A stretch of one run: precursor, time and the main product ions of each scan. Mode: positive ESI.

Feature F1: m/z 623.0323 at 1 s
top [50-100%]: 540.002 623.031. high [20-50%]: 393.960 455.980 475.987 477.983 558.014. mid [5-20%]: 289.925 331.940 351.947 413.967 415.964 457.976 541.005.

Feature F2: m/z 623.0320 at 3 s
top [50-100%]: 540.003 623.032. high [20-50%]: 477.983 558.014. mid [5-20%]: 289.926 331.939 351.947 393.961 413.967 415.964 455.980 457.978 475.987 541.005.

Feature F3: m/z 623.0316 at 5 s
top [50-100%]: 540.003 623.032. high [20-50%]: 477.983 558.014. mid [5-20%]: 331.939 351.947 393.960 413.968 415.964 455.980 457.976 475.988 541.006. low [0-5%]: 289.926.

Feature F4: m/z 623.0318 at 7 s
top [50-100%]: 540.003 623.032. high [20-50%]: 477.983 558.014. mid [5-20%]: 331.939 351.947 393.960 413.968 415.964 455.980 457.976 475.987 541.005. low [0-5%]: 289.927.

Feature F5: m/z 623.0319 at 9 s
top [50-100%]: 540.003 623.032. high [20-50%]: 477.984 558.013. mid [5-20%]: 289.925 331.939 351.947 393.961 413.966 415.965 455.979 475.988 541.006. low [0-5%]: 457.977.

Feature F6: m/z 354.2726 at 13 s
top [50-100%]: 218.960 232.977. high [20-50%]: 190.961 219.961 220.960 233.979 234.939. mid [5-20%]: 84.914 152.976 182.934 188.980 204.979 234.976 241.978.

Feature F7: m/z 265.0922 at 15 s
top [50-100%]: 122.034. high [20-50%]: 80.999 123.041 144.028 209.116. mid [5-20%]: 124.050 139.063 167.062 174.073 190.962 202.072 218.961 237.113 239.129.

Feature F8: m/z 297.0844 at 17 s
top [50-100%]: 122.034. high [20-50%]: 123.040. mid [5-20%]: 80.999 110.031 188.090 297.085. low [0-5%]: 124.049 147.057 163.068 192.032 205.119 253.091 269.088 281.089.

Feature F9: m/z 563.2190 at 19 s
top [50-100%]: 123.041 124.049. high [20-50%]: 110.031 253.092 263.076 264.083 563.219. mid [5-20%]: 122.034 125.052 221.116 265.091 281.089 282.095 283.104.

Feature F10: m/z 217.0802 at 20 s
top [50-100%]: 217.080. high [20-50%]: 122.034 123.042 168.072. mid [5-20%]: 84.914 112.037 116.947 118.981 132.029 136.995 141.997 148.011 160.018 167.064.

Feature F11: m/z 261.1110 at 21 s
top [50-100%]: 261.111. high [20-50%]: 210.003. mid [5-20%]: 122.033 140.047 146.033 147.044 193.010 199.073 232.055 233.022. low [0-5%]: 123.041 144.013 174.076 222.046.

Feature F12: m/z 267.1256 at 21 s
top [50-100%]: 122.034 123.041. high [20-50%]: 80.999 124.049 209.115 237.113 239.128 267.126. mid [5-20%]: 139.064 144.013 150.034 167.063 174.074 202.072.

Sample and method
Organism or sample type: Pseudo-nitzschia multistriata
MS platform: impact HD
Study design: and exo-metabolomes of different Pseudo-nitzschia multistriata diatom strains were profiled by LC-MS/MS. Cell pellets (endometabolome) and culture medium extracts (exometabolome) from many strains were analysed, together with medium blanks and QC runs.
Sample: extract: methanol; C18 solid phase extraction; material: culture supernatant (exometabolome)
Study: Pseudo-nitzschia multistriata
Accession: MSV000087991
